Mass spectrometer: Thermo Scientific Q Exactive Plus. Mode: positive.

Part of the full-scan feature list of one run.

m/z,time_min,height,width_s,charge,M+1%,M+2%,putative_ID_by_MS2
674.504,13.00,5.5e6,5,1,39,9,C33H68O12 [M+NH4]+
488.245,13.00,4.8e6,4,1,29,22,
586.416,13.01,6.5e6,6,1,32,8,
701.371,13.01,6.2e6,3,1,43,-,
478.293,13.07,1.5e7,5,1,26,4,
299.258,13.08,5.7e6,3,1,19,-,
520.339,13.09,5.2e7,3,1,29,5,
110.020,13.10,2.7e7,9,-,-,-,
98.512,13.12,2.0e7,12,-,-,-,
400.342,13.12,1.4e7,3,1,24,-,C23H46NO4+
200.201,13.17,1.5e7,3,1,13,-,
454.293,13.17,5.3e6,3,1,24,-,LPE 16:0; C21H44NO7P [M+H]+
496.340,13.21,1.8e7,3,1,25,5,C24H51NO7P+
426.358,13.21,9.8e6,3,1,27,4,C25H48NO4+
279.232,13.25,2.2e7,3,1,19,-,C18H31O2+
331.284,13.25,1.0e7,3,1,21,-,
672.416,13.25,8.0e6,3,1,36,8,
677.372,13.25,5.2e6,4,1,33,9,
457.368,13.26,7.3e6,3,1,32,-,
98.512,13.29,1.5e7,9,-,-,-,
454.293,13.30,4.9e7,3,1,22,4,
644.458,13.31,5.5e6,6,1,35,12,
496.339,13.33,2.4e8,4,1,26,5,
991.671,13.33,1.4e7,2,1,53,17,C48H101N2O14P2+
296.146,13.33,1.1e7,4,2,29,-,
518.321,13.35,1.1e7,5,1,26,4,
279.232,13.35,7.6e6,3,1,20,-,
113.964,13.38,5.0e6,4,-,-,-,
154.990,13.43,5.0e6,21,-,-,-,
594.161,13.45,7.8e6,2,1,37,-,
480.308,13.47,1.4e7,3,1,26,4,LPE 18:1; C23H46NO7P [M+H]+
114.091,13.47,5.2e6,35,-,-,-,
438.298,13.50,1.6e7,3,1,23,-,LPE O-16:1; C21H44NO6P [M+H]+
704.515,13.50,7.1e6,3,1,39,10,
522.355,13.51,6.9e7,3,1,29,5,
660.489,13.51,1.8e7,3,1,37,9,
410.311,13.51,7.7e6,3,1,23,-,
544.337,13.51,7.0e6,4,1,27,6,LPC 18:1; C26H52NO7P [M+Na]+
366.285,13.51,6.8e6,4,1,18,-,C18H40NO6+
454.337,13.51,5.6e6,4,1,25,-,
